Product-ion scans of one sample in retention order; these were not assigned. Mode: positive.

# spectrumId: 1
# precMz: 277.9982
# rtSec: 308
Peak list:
196.000[100],195.984[35],112.952[12]

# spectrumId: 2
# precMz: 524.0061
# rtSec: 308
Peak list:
278.001[100],195.998[27],359.999[23]

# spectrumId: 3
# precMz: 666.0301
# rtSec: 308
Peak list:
442.000[100],360.007[40],277.996[31]
524.010[30],338.016[30],268.994[13]
420.037[4],502.025[4],256.022[3]

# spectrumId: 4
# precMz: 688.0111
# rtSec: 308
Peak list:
442.003[100],360.007[50],524.014[32]
277.992[30],268.992[4],606.019[3]

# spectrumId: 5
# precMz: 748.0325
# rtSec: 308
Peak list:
524.007[100],442.009[73],606.012[31]
359.997[15],338.019[12],502.022[10]
278.001[8],268.996[7],420.017[5]
432.997[4]

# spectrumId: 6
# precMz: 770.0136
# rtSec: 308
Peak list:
442.006[100],524.004[97],606.022[43]
359.999[21],277.999[12],433.003[12]
269.003[7],515.014[5],687.999[4]

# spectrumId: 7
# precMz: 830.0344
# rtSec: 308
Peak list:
606.012[100],524.014[46],442.000[25]
688.021[22],502.018[8],433.006[5]
770.022[5],584.027[4],359.997[4]
769.991[4],269.001[4],515.014[3]

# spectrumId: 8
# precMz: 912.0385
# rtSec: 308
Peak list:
688.017[100],606.005[62],523.997[30]
769.999[28],852.030[17],442.000[8]
584.014[6],515.010[5],268.999[4]
502.018[4],515.029[4],666.036[3]
433.021[3]

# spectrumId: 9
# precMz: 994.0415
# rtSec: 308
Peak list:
770.022[100],688.010[43],852.034[43]
606.015[28],934.030[27],524.010[9]
515.017[6],433.009[5],666.036[5]
666.054[3]

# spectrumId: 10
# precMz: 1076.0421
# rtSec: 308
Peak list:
852.026[100],1016.039[35],934.021[29]
688.006[22],770.022[22],606.040[4]
515.001[4],748.044[3]

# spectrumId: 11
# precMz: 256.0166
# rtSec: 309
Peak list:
174.016[100],196.002[63],112.961[13]
84.963[8],104.994[8],62.982[4]
84.968[4],104.984[4]

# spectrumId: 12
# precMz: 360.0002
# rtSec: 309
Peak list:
195.996[100],196.027[9]

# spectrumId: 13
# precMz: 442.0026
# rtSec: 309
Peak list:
196.000[100],277.987[30]

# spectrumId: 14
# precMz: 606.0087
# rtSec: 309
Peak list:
278.001[100],360.005[99],442.006[59]
195.994[13],104.992[3],524.020[3]

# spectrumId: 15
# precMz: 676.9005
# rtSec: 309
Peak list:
269.001[100],278.001[100],350.997[100]
533.027[100],186.987[50],338.011[50]
338.039[50],359.999[50],360.031[50]
441.985[50],615.005[50]

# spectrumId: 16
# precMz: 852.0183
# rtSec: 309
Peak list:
524.010[100],606.015[93],688.006[42]
269.003[34],441.997[30],433.015[21]
359.997[12],770.014[8],770.046[5]
351.007[5],277.996[5]

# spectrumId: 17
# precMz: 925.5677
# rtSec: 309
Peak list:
515.007[100],433.003[52],516.015[34]
268.999[31],597.013[29],679.017[23]
598.020[19],680.009[13],434.007[13]
761.018[8],762.010[8],843.010[8]
844.018[6],350.999[6]

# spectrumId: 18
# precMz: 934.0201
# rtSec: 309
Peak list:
606.012[100],687.999[71],770.026[51]
524.020[32],852.018[22],442.003[9]
433.015[6],515.020[5],514.988[4]
516.028[4]

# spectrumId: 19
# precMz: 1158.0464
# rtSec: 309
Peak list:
934.043[100],1098.017[64],1016.021[47]
852.010[34],770.010[28],688.017[8]
515.017[6],606.026[6],769.956[6]
433.006[4],597.007[4],606.002[4]
898.038[4],925.029[4]

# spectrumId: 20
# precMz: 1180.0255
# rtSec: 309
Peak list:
1016.039[100],852.030[61],934.034[52]
1098.050[32],1098.017[27],843.018[25]
769.987[21],1007.007[18],1007.047[13]
679.013[11],688.036[11],770.042[11]
925.016[11],1006.971[11]

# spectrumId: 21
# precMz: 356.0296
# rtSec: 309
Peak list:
192.026[100],162.018[31],174.015[15]
183.988[11],192.052[11],62.981[4]
144.002[4],214.007[4]

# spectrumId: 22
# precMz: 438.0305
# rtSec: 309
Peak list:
192.024[100],274.027[17],162.007[9]
214.015[7],174.014[5],183.994[5]

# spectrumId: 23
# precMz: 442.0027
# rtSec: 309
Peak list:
195.994[100],277.996[42],278.019[18]
192.020[12]

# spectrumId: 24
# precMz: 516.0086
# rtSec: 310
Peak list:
186.995[100],270.002[86],268.996[86]
188.001[43],104.991[30],105.995[6]

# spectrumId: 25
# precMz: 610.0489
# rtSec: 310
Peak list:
104.995[100],186.993[100],269.000[100]
270.002[80],277.998[80],292.967[80]
187.997[60],106.000[40],188.011[40]
282.043[40],304.018[40],364.047[40]
374.962[40],386.005[40]

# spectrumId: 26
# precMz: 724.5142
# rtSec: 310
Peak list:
269.000[100],433.014[48],605.994[29]
606.014[29],186.985[19],433.026[19]
441.985[19],442.026[19],514.994[19]
523.990[19],688.038[19],278.001[10]
350.988[10],359.991[10]

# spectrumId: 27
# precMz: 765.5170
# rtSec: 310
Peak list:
269.003[100],438.026[76],356.024[66]
442.002[66],432.997[53],515.000[53]
602.050[53],606.001[53],688.024[53]
104.989[40],438.041[40],442.023[40]
512.007[40],520.028[40]

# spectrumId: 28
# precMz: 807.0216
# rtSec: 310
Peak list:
269.000[100],186.997[52],433.008[52]
515.022[52],515.035[52],606.025[52]
688.013[52],270.002[35],351.004[35]
434.012[35],523.997[35],524.016[35]
770.009[35],104.985[17]

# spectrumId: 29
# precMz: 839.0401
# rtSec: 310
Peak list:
515.000[100],269.014[78],515.019[78]
432.997[62],688.031[47],434.015[31]
524.006[31],597.002[31],597.033[31]
679.034[31],104.986[16],186.997[16]
350.983[16],351.009[16]

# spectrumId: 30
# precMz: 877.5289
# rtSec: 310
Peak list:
515.016[100],433.005[73],268.993[48]
688.016[45],770.013[38],851.992[38]
606.011[33],597.006[33],852.062[33]
524.010[25],678.997[19],350.993[19]
442.005[19],606.046[18]

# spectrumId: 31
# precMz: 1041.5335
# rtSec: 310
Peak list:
515.003[100],934.028[70],679.041[47]
433.000[47],852.025[42],678.990[41]
596.995[38],1016.010[37],761.028[36]
843.033[34],679.012[33],925.044[27]
933.998[27],268.989[22]

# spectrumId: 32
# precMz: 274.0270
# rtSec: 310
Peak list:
192.024[100],162.016[94],62.982[20]
144.019[20],174.015[20],223.149[20]
118.032[10],174.032[10],183.990[10]
221.850[10],222.055[10],222.851[10]
224.859[10],225.097[10]

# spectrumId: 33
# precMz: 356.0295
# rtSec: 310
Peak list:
192.026[100],162.012[51],184.000[10]
174.014[7],62.985[5],143.998[5]
214.009[5]

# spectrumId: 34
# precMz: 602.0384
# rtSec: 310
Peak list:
274.025[100],356.026[74],192.022[31]
296.001[19],377.994[10],430.025[9]
348.019[7],438.017[5],268.998[4]
460.003[4],214.002[3],273.190[3]
438.055[3]

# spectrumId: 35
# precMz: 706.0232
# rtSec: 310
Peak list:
269.000[100],432.997[70],514.997[36]
187.001[28],512.019[20],430.008[18]
460.015[18],104.991[15],324.049[15]
511.991[15],351.006[11],378.016[11]
295.998[7],347.999[7]

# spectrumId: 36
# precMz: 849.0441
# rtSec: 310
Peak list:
433.000[100],269.000[98],515.000[65]
186.995[25],351.001[25],625.025[25]
520.051[19],521.045[19],543.019[19]
595.026[19],596.995[19],602.039[19]
603.026[19],603.053[19]

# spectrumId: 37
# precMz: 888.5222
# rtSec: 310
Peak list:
514.990[100],433.000[80],515.025[80]
268.996[60],852.021[60],186.991[40]
606.008[40],679.023[40],688.013[40]
770.001[40],770.037[40],514.965[20]
515.992[20],596.988[20]

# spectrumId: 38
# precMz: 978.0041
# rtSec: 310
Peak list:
433.005[100],515.010[89],948.977[58]
269.005[44],949.003[33],596.999[31]
679.015[24],866.979[22],760.997[19]
597.026[19],784.969[16],597.050[15]
620.970[12],761.020[12]

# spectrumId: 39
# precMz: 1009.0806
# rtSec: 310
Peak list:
681.027[100],845.033[87],515.003[80]
517.008[52],679.026[48],763.014[47]
516.011[35],597.016[30],599.012[29]
679.993[27],843.013[22],433.005[20]
761.020[19],598.002[18]

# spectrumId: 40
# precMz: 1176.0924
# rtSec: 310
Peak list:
952.053[100],1116.025[49],870.040[44]
788.023[35],788.059[35],1034.019[35]
1116.095[35],843.004[26],930.073[26]
948.990[26],1034.078[26],1055.978[26]
952.127[26],432.997[18]

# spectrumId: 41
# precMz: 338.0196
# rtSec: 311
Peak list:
195.994[100],174.015[70],104.994[16]

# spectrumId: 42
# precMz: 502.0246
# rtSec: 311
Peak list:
277.994[100],174.017[40],195.990[38]
256.008[38],186.991[24],338.015[16]
359.999[16],256.024[16],104.988[10]
269.007[10],161.035[7],269.997[7]
338.034[7],359.969[7]

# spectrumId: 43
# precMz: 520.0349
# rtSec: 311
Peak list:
274.027[100],192.021[99],356.034[8]
265.997[6],296.001[6],186.995[4]
214.007[4],273.179[4],296.013[4]

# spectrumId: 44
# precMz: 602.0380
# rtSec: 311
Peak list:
274.023[100],356.029[91],192.024[53]
430.016[13],296.010[11],378.010[8]
347.996[7],438.023[5],460.030[5]
268.996[4],186.991[3],214.007[3]
266.008[3],438.047[3]

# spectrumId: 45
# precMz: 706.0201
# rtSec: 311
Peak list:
268.998[100],433.014[77],515.006[28]
430.016[27],187.003[23],512.026[23]
429.981[22],460.015[22],348.004[18]
377.999[18],512.004[18],542.011[18]
104.992[14],350.993[14]

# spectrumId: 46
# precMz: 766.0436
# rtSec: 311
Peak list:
520.032[100],356.029[96],542.021[90]
438.050[64],438.011[56],542.001[53]
512.010[35],602.022[34],274.030[28]
460.033[28],624.003[28],624.024[28]
268.989[21],511.988[21]

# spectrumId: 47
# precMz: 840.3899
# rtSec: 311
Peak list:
268.982[100],432.985[100],433.000[100]
515.026[100],590.992[100],593.995[100]
755.016[100]

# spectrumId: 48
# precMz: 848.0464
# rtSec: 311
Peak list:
520.032[100],602.036[86],542.024[85]
623.996[62],356.037[53],438.023[31]
515.019[25],594.002[25],432.997[19]
438.067[19],460.000[19],460.030[19]
676.002[19],684.041[19]

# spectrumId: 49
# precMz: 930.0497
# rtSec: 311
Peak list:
602.026[100],706.039[90],542.018[83]
520.032[34],520.048[34],624.003[34]
788.019[34],514.997[27],675.980[27]
676.005[27],676.027[27],684.034[27]
766.033[27],870.027[27]

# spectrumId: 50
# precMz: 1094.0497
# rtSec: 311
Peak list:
870.036[100],870.085[63],1034.015[47]
706.032[47],1034.083[43],788.023[40]
952.023[40],930.094[38],679.005[31]
706.050[31],766.033[31],788.051[31]
930.043[31],974.005[31]

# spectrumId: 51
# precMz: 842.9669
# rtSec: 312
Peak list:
515.007[100],433.006[53],268.998[14]
597.013[10],351.001[4],679.016[3]

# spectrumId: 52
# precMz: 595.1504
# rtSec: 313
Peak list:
349.040[100],267.029[60],269.001[40]
292.960[40],348.007[40],104.991[20]
128.954[20],160.035[20],185.023[20]
186.985[20],187.007[20],251.979[20]
266.930[20],324.042[20]

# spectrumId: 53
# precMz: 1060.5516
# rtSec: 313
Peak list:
515.013[100],433.006[65],1030.968[40]
268.998[39],597.006[36],679.012[36]
948.995[32],1031.979[28],516.008[27]
843.050[25],680.001[24],949.991[24]
844.025[23],867.001[21]

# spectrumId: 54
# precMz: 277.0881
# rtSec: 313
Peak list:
277.099[100],277.083[50]

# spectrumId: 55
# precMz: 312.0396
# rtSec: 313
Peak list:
148.035[100]

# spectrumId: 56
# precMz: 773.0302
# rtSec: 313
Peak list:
268.996[100],186.993[30],433.006[29]
702.969[25],620.970[22],538.973[13]
104.991[12],515.010[9],350.996[8]
456.961[7],374.957[4],292.965[4]

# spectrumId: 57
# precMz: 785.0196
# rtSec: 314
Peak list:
538.967[100],456.964[75],292.957[53]
374.967[45],620.984[39],269.007[13]
702.988[9],128.957[7],186.995[7]

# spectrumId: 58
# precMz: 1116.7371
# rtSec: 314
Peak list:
515.013[100],843.025[73],268.996[60]
679.008[53],432.997[52],925.044[52]
761.005[52],1007.023[46],597.016[42]
1089.019[31],1089.052[26],844.025[26]
680.027[22],1090.058[21]

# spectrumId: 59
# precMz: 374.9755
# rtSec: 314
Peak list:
128.952[100]

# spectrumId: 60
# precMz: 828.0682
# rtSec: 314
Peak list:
582.062[100],500.052[68],336.029[41]
186.989[27],269.000[27],433.006[27]
456.991[27],515.006[27],582.014[27]
582.089[27],664.053[27],268.980[14]
418.029[14],499.989[14]

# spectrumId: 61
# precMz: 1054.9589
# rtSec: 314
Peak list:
890.959[100],972.931[94],514.990[58]
808.933[58],843.001[58],890.900[58]
268.991[43],433.009[43],515.022[43]
597.006[43],808.901[43],808.989[43]
1054.956[43],433.023[29]

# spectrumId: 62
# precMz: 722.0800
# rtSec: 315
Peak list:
312.045[100],269.000[71],476.060[58]
558.057[23],433.011[22],515.003[18]
394.031[16],516.005[14],270.006[12]
515.025[12],271.009[12],433.032[12]
270.993[11],517.005[10]

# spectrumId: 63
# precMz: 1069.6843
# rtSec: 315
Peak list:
515.003[100],432.997[74],679.015[56]
268.996[49],843.025[44],597.009[34]
761.020[31],925.010[30],1030.963[28]
1007.036[22],948.964[18],1007.067[17]
949.012[17],351.006[14]

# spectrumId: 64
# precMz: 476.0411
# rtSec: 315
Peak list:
148.036[100],230.036[8],268.998[8]
104.991[6],312.033[6],186.993[5]
105.994[3],148.060[3],189.001[3]

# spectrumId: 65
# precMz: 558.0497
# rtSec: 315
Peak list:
312.038[100],148.031[72],268.998[34]
186.997[23],230.041[18],104.988[7]
270.995[7],272.005[7],269.992[5]
270.013[5],105.001[4],311.086[4]
312.100[4]

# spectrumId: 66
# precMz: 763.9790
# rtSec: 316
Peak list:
268.993[100],436.011[80],435.002[79]
434.000[75],518.011[62],270.011[51]
271.002[50],517.014[50],432.997[38]
516.021[38],186.995[27],271.998[18]
352.005[18],351.001[16]

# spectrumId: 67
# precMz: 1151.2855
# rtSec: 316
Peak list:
1007.036[100],515.006[66],843.013[61]
761.028[60],433.011[50],597.033[39]
925.001[39],679.026[38],269.003[34]
1089.047[34],925.040[27],925.065[27]
186.995[21],351.009[21]

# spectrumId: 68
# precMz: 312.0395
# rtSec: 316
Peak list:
148.034[100]

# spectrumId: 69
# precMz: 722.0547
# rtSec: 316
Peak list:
312.035[100],476.056[59],268.998[49]
271.004[29],433.008[24],434.012[21]
270.008[16],515.025[13],394.039[13]
516.005[13],269.992[12],514.996[12]
558.047[11],517.023[11]

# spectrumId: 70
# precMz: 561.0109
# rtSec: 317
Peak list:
150.997[100],314.996[72],336.977[34]
233.043[27],418.977[25],254.988[23]
232.998[18],172.975[16],268.998[16]
315.056[13],419.006[13],186.993[10]
269.019[10],292.964[10]

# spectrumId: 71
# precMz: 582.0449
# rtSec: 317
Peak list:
336.049[100],172.038[35],254.042[10]
268.991[10],336.000[10],128.949[5]
128.963[5],186.991[5],254.022[5]
269.000[5],335.980[5]

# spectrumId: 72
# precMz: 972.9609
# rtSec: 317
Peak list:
808.944[100],890.975[77],726.929[66]
890.925[66],808.900[52],808.980[52]
514.996[40],644.913[40],644.967[40]
972.948[40],268.984[26],433.002[26]
515.019[26],515.041[26]

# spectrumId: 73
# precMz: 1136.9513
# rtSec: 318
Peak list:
1054.987[100],972.965[96],1136.941[59]
890.933[37],808.928[26],948.946[26]
268.993[20],433.023[20],842.988[20]
843.033[20],866.979[20],432.976[13]
514.987[13],597.016[13]

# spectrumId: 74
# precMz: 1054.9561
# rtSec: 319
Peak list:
972.961[100],890.950[83],808.949[38]
515.013[31],726.959[19],268.996[13]
432.994[10],597.026[10],679.026[10]
842.988[10],925.035[10],516.024[8]
644.917[8],644.953[8]

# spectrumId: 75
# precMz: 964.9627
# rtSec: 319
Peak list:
800.975[100],800.943[97],718.946[92]
636.948[73],882.974[53],515.006[52]
636.980[52],554.941[46],269.000[41]
432.997[39],702.984[39],784.953[31]
867.012[31],883.016[31]

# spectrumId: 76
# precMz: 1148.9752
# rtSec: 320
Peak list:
1088.996[100],1089.028[94],1088.926[85]
924.959[67],1006.974[67],515.009[54]
760.970[54],924.911[54],985.017[54]
1007.031[54],268.998[40],433.005[40]
515.029[40],679.008[40]

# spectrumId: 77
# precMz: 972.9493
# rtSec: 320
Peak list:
808.969[100],890.959[53],726.975[47]
644.939[44],890.896[40],269.000[26]
514.997[20],515.032[20],726.869[20]
726.997[20],433.000[13],433.029[13]
515.016[13],562.921[13]

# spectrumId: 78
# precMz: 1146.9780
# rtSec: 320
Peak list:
1086.952[100],1004.941[72],922.951[45]
818.964[17],819.000[17],900.965[17]
982.972[17],1005.021[17],818.935[13]
840.925[13],840.970[13],901.003[13]
982.932[13],983.025[13]

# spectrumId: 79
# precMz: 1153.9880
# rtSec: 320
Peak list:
515.032[100],433.003[96],948.999[84]
1030.999[78],269.005[52],1112.952[42]
1112.980[42],597.009[37],597.030[37]
866.963[37],866.996[37],990.007[37]
1030.944[37],949.025[30]

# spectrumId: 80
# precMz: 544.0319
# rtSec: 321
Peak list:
134.021[100],298.028[95],104.991[27]
186.991[25],268.987[25],326.944[20]
326.959[20],490.956[20],408.936[15]
128.951[10],216.020[10],216.034[10]
244.942[10],430.944[10]

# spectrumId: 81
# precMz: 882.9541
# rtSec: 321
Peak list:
269.000[100],554.944[100],636.941[100]
636.963[100],554.971[80],554.997[80]
718.942[80],800.975[80],432.997[60]
538.983[60],555.014[60],620.981[60]
702.984[60],390.938[40]

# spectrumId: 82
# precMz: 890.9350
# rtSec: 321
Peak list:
726.952[100],644.960[63],562.924[52]
808.925[45],808.957[45],480.938[27]
268.993[18],433.017[18],480.919[18]
515.003[18],679.052[18],808.885[18]
851.922[18],186.997[9]

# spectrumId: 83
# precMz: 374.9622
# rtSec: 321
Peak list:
128.957[100]

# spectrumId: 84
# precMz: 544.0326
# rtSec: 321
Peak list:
298.023[100],134.019[95],128.960[27]
186.995[27],268.984[27],326.934[27]
490.955[27],104.989[13],187.006[13]
216.011[13],244.951[13],326.949[13]
326.964[13],408.950[13]

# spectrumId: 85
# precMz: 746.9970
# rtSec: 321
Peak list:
269.005[100],432.996[68],418.980[51]
433.023[51],254.990[34],350.988[34]
500.979[34],501.004[34],514.996[34]
515.022[34],582.991[34],128.947[17]
186.991[17],254.970[17]

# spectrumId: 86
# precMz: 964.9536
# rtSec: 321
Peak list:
718.968[100],800.939[100],620.984[80]
636.944[80],702.995[80],784.961[80]
785.012[80],800.999[80],620.959[60]
718.923[60],882.932[60],882.986[60]
269.012[40],432.988[40]

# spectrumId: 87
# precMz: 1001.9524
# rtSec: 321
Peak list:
838.001[100],837.920[75],269.000[50]
515.031[50],796.931[50],837.948[50]
878.957[50],878.974[50],879.011[50]
919.999[50],186.987[25],350.988[25]
433.020[25],672.983[25]

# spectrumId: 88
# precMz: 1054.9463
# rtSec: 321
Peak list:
972.899[100],972.930[100],890.933[91]
973.009[71],808.960[53],1054.955[53]
808.988[42],890.996[42],808.904[32]
891.026[32],973.027[32],644.920[21]
644.942[21],726.887[21]

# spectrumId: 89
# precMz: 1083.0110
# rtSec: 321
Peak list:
514.996[100],918.993[100],919.044[100]
754.984[75],755.008[75],859.024[75]
799.015[50],837.001[50],837.090[50]
843.028[50],941.002[50],1000.989[50]
1023.023[50],268.986[25]

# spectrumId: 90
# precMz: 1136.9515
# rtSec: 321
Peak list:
1054.955[100],972.970[72],1136.937[45]
890.929[33],890.979[25],808.948[18]
808.908[14],890.900[14],1095.958[11]
268.986[7],726.974[7],1013.937[7]
1013.977[7],644.928[4]

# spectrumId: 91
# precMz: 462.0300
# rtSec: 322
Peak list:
134.021[100],104.995[12],186.997[12]

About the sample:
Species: Homo sapiens
MS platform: ABI Sciex 6600 TripleTOF
Study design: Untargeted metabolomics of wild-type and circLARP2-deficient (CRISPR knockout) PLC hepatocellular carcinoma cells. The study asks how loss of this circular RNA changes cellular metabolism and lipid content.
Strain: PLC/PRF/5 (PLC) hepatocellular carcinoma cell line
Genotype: wild type
Material: Cultured cells
Sample: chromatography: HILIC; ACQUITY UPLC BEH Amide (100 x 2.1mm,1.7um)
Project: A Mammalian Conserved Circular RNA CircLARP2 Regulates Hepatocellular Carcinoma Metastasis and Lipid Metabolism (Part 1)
